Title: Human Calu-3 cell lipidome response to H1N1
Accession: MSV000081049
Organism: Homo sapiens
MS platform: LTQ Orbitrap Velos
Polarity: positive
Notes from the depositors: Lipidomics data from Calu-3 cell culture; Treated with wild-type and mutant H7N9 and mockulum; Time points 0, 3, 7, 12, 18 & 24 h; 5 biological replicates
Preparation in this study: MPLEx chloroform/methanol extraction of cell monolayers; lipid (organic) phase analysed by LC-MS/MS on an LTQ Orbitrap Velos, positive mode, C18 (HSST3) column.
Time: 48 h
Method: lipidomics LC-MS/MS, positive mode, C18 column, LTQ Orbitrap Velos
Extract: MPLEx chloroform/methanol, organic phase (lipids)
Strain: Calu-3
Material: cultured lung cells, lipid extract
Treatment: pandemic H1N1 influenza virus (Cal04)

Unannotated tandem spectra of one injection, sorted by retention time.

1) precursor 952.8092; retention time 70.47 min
{91.0531, 0.497}; {93.0687, 0.500}; {95.0842, 1.000}; {96.0875, 0.278}; {97.1000, 0.389}; {105.0684, 0.412}; {107.0839, 0.357}; {108.0875, 0.131}; {109.0995, 0.612}; {111.1150, 0.156}; {117.0683, 0.267}; {119.0838, 0.389}; {121.0994, 0.574}; {122.1029, 0.224}; {123.1148, 0.245}; {131.0836, 0.404}; {132.0864, 0.142}; {133.0992, 0.313}; {135.1149, 0.464}; {145.0988, 0.209}; {147.1140, 0.134}; {149.1297, 0.211}; {159.1145, 0.149}; {161.1302, 0.160}; {201.1612, 0.153}; {339.2853, 0.144}; {604.5300, 0.160}; {653.5344, 0.155}

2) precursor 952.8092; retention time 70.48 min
{314.3392, 0.038}; {548.6560, 0.044}; {574.7209, 0.037}; {603.6246, 0.076}; {604.6509, 0.256}; {605.7281, 0.144}; {629.7830, 0.045}; {630.7391, 0.069}; {631.7162, 0.064}; {651.6304, 0.062}; {652.5573, 0.203}; {653.5825, 0.225}; {655.6814, 0.044}; {669.6393, 0.034}; {678.6164, 0.032}; {679.7419, 0.037}; {918.0077, 0.095}; {934.3301, 0.046}; {935.2397, 0.222}; {935.9384, 1.000}

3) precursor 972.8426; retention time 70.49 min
{275.3120, 0.128}; {437.2316, 0.094}; {516.5691, 0.142}; {564.2811, 0.151}; {576.6330, 0.159}; {577.5132, 0.143}; {588.6008, 0.135}; {602.5289, 0.115}; {634.9847, 0.130}; {642.1384, 0.099}; {652.4570, 0.200}; {690.7710, 0.199}; {691.6067, 0.198}; {707.2996, 0.267}; {715.8810, 0.392}; {735.0013, 0.192}; {744.8517, 0.075}; {831.7896, 0.112}; {913.4517, 0.172}; {914.7914, 0.221}; {929.5547, 0.115}; {930.9580, 0.167}; {935.5581, 0.174}; {954.0920, 1.000}; {955.0718, 0.725}; {956.0214, 0.100}; {959.7474, 0.077}; {961.0864, 0.092}

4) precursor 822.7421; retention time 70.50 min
{95.0842, 0.258}; {97.0999, 0.115}; {109.0997, 0.186}; {111.1152, 0.078}; {121.0997, 0.067}; {123.1150, 0.111}; {135.1151, 0.068}; {137.1304, 0.075}; {149.1295, 0.033}; {151.1465, 0.036}; {211.2023, 0.075}; {237.2184, 0.044}; {239.2330, 0.115}; {240.2363, 0.059}; {265.2493, 0.073}; {266.2496, 0.054}; {313.2704, 0.037}; {521.4516, 0.037}; {522.4520, 0.074}; {523.4641, 0.302}; {524.4664, 0.586}; {549.4797, 0.505}; {550.4818, 1.000}; {551.4939, 0.166}; {552.4974, 0.373}; {577.5089, 0.207}; {578.5131, 0.556}

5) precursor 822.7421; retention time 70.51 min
{522.5878, 0.091}; {523.5188, 0.413}; {524.4984, 0.765}; {549.5460, 0.476}; {550.5516, 1.000}; {551.5223, 0.311}; {552.5430, 0.677}; {577.6943, 0.250}; {578.6013, 0.552}; {806.8518, 0.241}

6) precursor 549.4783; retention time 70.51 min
{93.0686, 0.089}; {95.0842, 0.769}; {97.0998, 0.315}; {99.0791, 0.031}; {107.0840, 0.092}; {109.0996, 0.482}; {111.0788, 0.040}; {111.1152, 0.144}; {121.0994, 0.350}; {123.1150, 0.302}; {125.0943, 0.037}; {135.1147, 0.324}; {137.1304, 0.178}; {139.1098, 0.055}; {149.1301, 0.150}; {151.1457, 0.070}; {153.1251, 0.034}; {163.1456, 0.058}; {165.1610, 0.027}; {177.1607, 0.026}; {211.2021, 0.104}; {219.2071, 0.112}; {237.2176, 0.123}; {239.2330, 0.100}; {247.2381, 0.056}; {265.2485, 0.111}; {313.2684, 0.040}; {549.4791, 1.000}

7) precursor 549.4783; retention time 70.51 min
{121.1194, 0.077}; {123.1382, 0.151}; {135.0693, 0.199}; {137.0851, 0.143}; {149.1332, 0.108}; {151.1369, 0.124}; {153.1667, 0.036}; {163.1671, 0.059}; {165.1491, 0.065}; {211.1908, 0.389}; {219.1802, 0.220}; {221.1479, 0.061}; {237.1922, 0.917}; {238.2957, 0.038}; {239.2108, 0.531}; {247.2083, 0.270}; {265.2426, 1.000}; {285.3001, 0.214}; {293.2505, 0.166}; {303.3429, 0.039}; {311.2949, 0.084}; {313.3521, 0.979}; {314.3244, 0.053}; {321.2723, 0.146}; {475.5492, 0.217}; {493.6978, 0.037}

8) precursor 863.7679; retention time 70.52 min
{227.2759, 0.053}; {293.3089, 0.061}; {295.2814, 0.055}; {311.1890, 0.255}; {313.0807, 0.057}; {523.5725, 0.096}; {535.6295, 1.000}; {537.5770, 0.087}; {551.6334, 0.379}; {563.6393, 0.354}; {564.5410, 0.535}; {565.5793, 0.137}; {590.3801, 0.085}; {591.7428, 0.069}; {592.7291, 0.067}; {603.5748, 0.066}; {604.5422, 0.398}; {605.6852, 0.107}; {607.6230, 0.058}; {609.5860, 0.263}; {611.6660, 0.077}; {621.5221, 0.278}; {623.5670, 0.180}; {635.6672, 0.061}; {803.9917, 0.069}; {828.7626, 0.063}; {845.7346, 0.114}; {846.8657, 0.270}

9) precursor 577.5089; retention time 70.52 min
{93.0687, 0.116}; {95.0843, 0.868}; {96.0876, 0.050}; {97.0999, 0.397}; {99.0791, 0.034}; {107.0841, 0.112}; {109.0997, 0.604}; {110.1031, 0.039}; {111.0790, 0.035}; {111.1153, 0.169}; {121.0995, 0.344}; {122.1028, 0.034}; {123.1152, 0.297}; {125.1306, 0.042}; {135.1149, 0.323}; {136.1184, 0.036}; {137.1305, 0.147}; {139.1098, 0.035}; {149.1303, 0.159}; {151.1459, 0.081}; {153.1251, 0.031}; {163.1458, 0.070}; {165.1615, 0.069}; {221.2234, 0.031}; {239.2333, 0.155}; {247.2384, 0.116}; {265.2490, 0.222}; {577.5097, 1.000}

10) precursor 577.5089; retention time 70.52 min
{121.1092, 0.048}; {135.0637, 0.119}; {137.1187, 0.073}; {149.1092, 0.104}; {151.1464, 0.067}; {163.1399, 0.064}; {165.1311, 0.062}; {219.2086, 0.046}; {237.2251, 0.133}; {238.2213, 0.104}; {239.2342, 0.480}; {247.2363, 0.252}; {263.2413, 0.091}; {264.2882, 0.094}; {265.2648, 1.000}; {266.2756, 0.148}; {313.2729, 0.249}; {314.2845, 0.083}; {319.2563, 0.128}; {320.2980, 0.199}; {321.3152, 0.263}; {322.3022, 0.051}; {339.2935, 0.090}; {340.3006, 0.161}; {341.3042, 0.044}; {502.5224, 0.110}; {503.5384, 0.142}; {520.5967, 0.044}

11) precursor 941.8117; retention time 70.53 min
{369.3354, 0.249}; {387.4584, 0.169}; {425.3678, 0.224}; {476.5038, 0.169}; {565.4594, 0.196}; {566.4125, 0.128}; {576.4858, 0.158}; {603.5425, 0.138}; {605.4226, 0.190}; {613.8470, 0.312}; {614.5012, 0.219}; {621.3572, 0.190}; {642.5713, 0.266}; {647.4446, 0.289}; {656.6119, 0.272}; {659.5883, 0.141}; {660.4646, 0.243}; {662.7123, 0.425}; {685.7385, 0.708}; {686.8772, 1.000}; {741.8350, 0.147}; {821.3733, 0.187}; {884.1377, 0.229}; {896.1818, 0.133}; {923.3500, 0.795}; {924.0724, 0.766}; {924.8777, 0.722}; {925.7751, 0.287}

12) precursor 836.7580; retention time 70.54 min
{95.0843, 0.248}; {97.1000, 0.141}; {109.0997, 0.215}; {111.1152, 0.077}; {121.0992, 0.035}; {123.1153, 0.138}; {125.1302, 0.039}; {135.1150, 0.067}; {137.1306, 0.077}; {151.1457, 0.043}; {184.0705, 0.043}; {239.2332, 0.095}; {247.2376, 0.033}; {265.2484, 0.147}; {313.2677, 0.031}; {537.4791, 1.000}; {549.4784, 0.319}; {563.4946, 0.733}; {565.5094, 0.115}; {577.5103, 0.739}; {591.5253, 0.232}; {605.5434, 0.031}

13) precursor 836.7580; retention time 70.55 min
{563.6014, 0.330}; {584.2927, 0.824}; {818.3871, 1.000}

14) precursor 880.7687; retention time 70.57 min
{95.0842, 0.036}; {184.0704, 1.000}; {575.4941, 0.122}; {576.4980, 0.138}; {577.5097, 0.074}; {578.5136, 0.087}; {597.4761, 0.161}; {598.4790, 0.184}; {599.4916, 0.074}; {600.4944, 0.094}; {601.5092, 0.058}; {602.5139, 0.081}; {623.4919, 0.093}; {624.4938, 0.102}; {626.5106, 0.040}

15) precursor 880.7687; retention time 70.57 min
{571.5184, 0.039}; {575.6040, 0.079}; {576.6063, 0.071}; {577.5761, 0.055}; {578.6505, 0.063}; {597.5450, 0.930}; {598.5659, 1.000}; {599.5676, 0.589}; {600.5627, 0.528}; {601.5362, 0.061}; {602.5731, 0.052}; {623.5845, 0.498}; {624.5887, 0.618}; {625.6112, 0.258}; {626.5887, 0.231}

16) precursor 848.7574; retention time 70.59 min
{93.0686, 0.038}; {95.0842, 0.261}; {97.0999, 0.078}; {109.0996, 0.189}; {111.1154, 0.045}; {121.0993, 0.092}; {123.1151, 0.105}; {135.1147, 0.095}; {137.1306, 0.053}; {149.1300, 0.071}; {219.2066, 0.032}; {237.2175, 0.050}; {239.2334, 0.126}; {245.2228, 0.033}; {263.2341, 0.046}; {265.2481, 0.089}; {313.2681, 0.086}; {523.4641, 0.030}; {547.4649, 0.070}; {549.4788, 0.587}; {551.4941, 0.420}; {575.4942, 1.000}; {577.5097, 0.438}; {603.5227, 0.157}

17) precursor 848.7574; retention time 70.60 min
{523.6155, 0.059}; {547.5316, 0.083}; {549.5040, 0.712}; {551.4996, 0.701}; {575.5305, 1.000}; {577.5474, 0.736}; {603.6166, 0.143}; {831.8140, 0.156}

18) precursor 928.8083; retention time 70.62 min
{599.5541, 0.063}; {600.5704, 0.033}; {601.5567, 0.055}; {602.5706, 0.106}; {603.6027, 0.142}; {604.6183, 0.092}; {605.6394, 0.101}; {625.6646, 0.036}; {627.5812, 0.092}; {628.6317, 0.233}; {629.6159, 0.291}; {630.6427, 0.098}; {631.6136, 0.099}; {645.6602, 0.030}; {647.6598, 0.084}; {673.5917, 0.055}; {893.8885, 0.077}; {910.7996, 0.058}; {911.9225, 1.000}

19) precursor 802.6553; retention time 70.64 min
{495.3971, 1.000}; {519.3580, 0.553}; {532.6210, 0.366}; {564.6508, 0.921}; {573.4943, 0.425}; {578.6426, 0.251}; {678.4907, 0.457}; {780.9213, 0.605}; {785.5464, 0.518}

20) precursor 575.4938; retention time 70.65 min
{93.0686, 0.090}; {95.0843, 0.538}; {97.0999, 0.183}; {107.0841, 0.098}; {109.0997, 0.374}; {111.1153, 0.067}; {121.0995, 0.233}; {123.1151, 0.241}; {133.0992, 0.047}; {135.1148, 0.211}; {137.1305, 0.123}; {139.1097, 0.034}; {147.1145, 0.045}; {149.1302, 0.119}; {151.1459, 0.053}; {161.1301, 0.054}; {163.1457, 0.073}; {165.1615, 0.032}; {175.1456, 0.046}; {219.2072, 0.048}; {237.2178, 0.063}; {239.2332, 0.101}; {245.2228, 0.063}; {247.2385, 0.037}; {263.2329, 0.159}; {265.2486, 0.067}; {313.2690, 0.044}; {575.4948, 1.000}

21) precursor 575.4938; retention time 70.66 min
{121.0481, 0.061}; {123.0784, 0.062}; {135.0865, 0.143}; {137.0976, 0.090}; {149.0420, 0.144}; {151.0537, 0.060}; {163.1407, 0.114}; {175.0696, 0.089}; {219.1375, 0.181}; {221.0360, 0.065}; {237.1617, 0.355}; {239.1685, 0.275}; {245.1905, 0.193}; {247.2145, 0.079}; {263.1781, 0.541}; {265.2157, 0.432}; {293.2481, 0.075}; {301.1805, 0.082}; {311.2338, 0.118}; {313.2408, 0.668}; {319.2242, 1.000}; {321.2245, 0.135}; {335.2996, 0.059}; {337.3518, 0.060}; {339.2321, 0.617}; {483.5497, 0.089}; {501.5226, 0.216}; {519.6194, 0.083}

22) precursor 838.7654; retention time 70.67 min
{164.8771, 0.145}; {257.2542, 0.328}; {369.1578, 0.425}; {455.2867, 0.244}; {483.7222, 0.257}; {485.9411, 0.257}; {509.7968, 0.288}; {527.5215, 0.601}; {553.5200, 0.148}; {573.6151, 0.163}; {582.5160, 0.343}; {599.9879, 0.141}; {673.5035, 0.161}; {699.7531, 0.486}; {780.6552, 0.455}; {820.9580, 1.000}

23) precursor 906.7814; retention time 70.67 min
{95.0842, 0.051}; {109.0996, 0.041}; {135.1148, 0.034}; {184.0704, 1.000}; {265.2497, 0.043}; {577.5098, 0.046}; {578.5143, 0.031}; {599.4944, 0.039}; {600.4974, 0.035}; {601.5096, 0.211}; {602.5132, 0.241}; {603.5254, 0.110}; {604.5294, 0.116}; {623.4909, 0.322}; {624.4946, 0.314}; {625.5081, 0.129}; {626.5112, 0.130}; {627.5236, 0.036}; {628.5244, 0.032}; {649.5047, 0.050}; {650.5104, 0.051}

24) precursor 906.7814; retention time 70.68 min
{597.5986, 0.086}; {598.5694, 0.066}; {599.5932, 0.138}; {600.6031, 0.131}; {601.5975, 0.096}; {602.6524, 0.059}; {603.6870, 0.039}; {604.7015, 0.033}; {621.5984, 0.040}; {622.6113, 0.052}; {623.5930, 1.000}; {624.5929, 0.813}; {625.6006, 0.536}; {626.6060, 0.368}; {627.6146, 0.054}; {649.6144, 0.154}; {650.6204, 0.142}; {652.6746, 0.032}

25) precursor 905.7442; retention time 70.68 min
{597.5972, 0.064}; {599.6176, 0.159}; {600.6614, 0.037}; {601.6124, 0.085}; {603.6327, 0.058}; {604.6418, 0.041}; {605.6526, 0.031}; {621.5233, 0.052}; {623.5769, 1.000}; {624.6002, 0.230}; {625.6002, 0.430}; {626.6041, 0.076}; {649.6344, 0.170}; {650.5958, 0.033}; {651.7111, 0.040}; {888.9998, 0.049}

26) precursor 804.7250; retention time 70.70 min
{184.0594, 0.394}; {548.7728, 0.197}; {552.6188, 0.186}; {784.9164, 1.000}; {787.7446, 0.217}

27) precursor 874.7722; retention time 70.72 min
{549.5632, 0.095}; {551.5972, 0.218}; {573.5732, 0.160}; {575.5870, 0.919}; {577.5854, 1.000}; {579.6086, 0.065}; {601.5634, 0.982}; {603.6162, 0.333}; {605.5811, 0.037}; {629.6464, 0.058}; {839.7999, 0.154}; {857.8257, 0.933}

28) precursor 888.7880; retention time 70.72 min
{95.0842, 0.168}; {97.0998, 0.089}; {109.0996, 0.112}; {111.1152, 0.050}; {121.0994, 0.103}; {123.1150, 0.066}; {135.1148, 0.120}; {137.1304, 0.031}; {149.1302, 0.064}; {184.0703, 0.038}; {247.2381, 0.051}; {251.2331, 0.074}; {265.2484, 0.180}; {339.2838, 0.045}; {575.4947, 0.087}; {589.5092, 1.000}; {591.5242, 0.079}; {601.5100, 0.082}; {603.5248, 0.422}; {617.5407, 0.088}

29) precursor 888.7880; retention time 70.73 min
{311.2822, 0.164}; {351.3609, 0.056}; {455.4339, 0.169}; {519.5813, 0.175}; {521.6040, 0.124}; {535.7236, 0.105}; {563.5146, 0.203}; {575.6554, 0.188}; {589.5077, 1.000}; {591.7318, 0.342}; {601.4403, 0.058}; {602.3998, 0.134}; {603.5571, 0.502}; {606.7367, 0.108}; {614.3584, 0.153}; {629.5809, 0.149}; {630.2290, 0.080}; {632.5240, 0.233}; {635.7701, 0.129}; {662.6490, 0.169}; {725.9673, 0.059}; {830.5028, 0.066}; {831.1868, 0.222}; {832.1189, 0.120}; {853.7898, 0.131}; {870.9496, 0.174}; {871.8528, 0.850}; {885.7822, 0.057}

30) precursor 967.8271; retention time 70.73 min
{330.8887, 0.128}; {347.3714, 0.151}; {385.3610, 0.157}; {415.4084, 0.139}; {563.7252, 0.302}; {591.5323, 0.132}; {603.7527, 0.113}; {629.2363, 0.128}; {655.7376, 0.294}; {685.5372, 0.356}; {687.4961, 0.336}; {711.6246, 0.402}; {814.7629, 0.144}; {854.7646, 0.145}; {865.1189, 0.113}; {879.7323, 0.123}; {882.9966, 0.133}; {901.4636, 0.152}; {907.0077, 0.268}; {907.7424, 0.131}; {910.8552, 0.211}; {911.8971, 0.361}; {935.4657, 0.286}; {938.4879, 0.117}; {945.3088, 0.325}; {949.2306, 1.000}; {950.1958, 0.873}; {950.9529, 0.346}
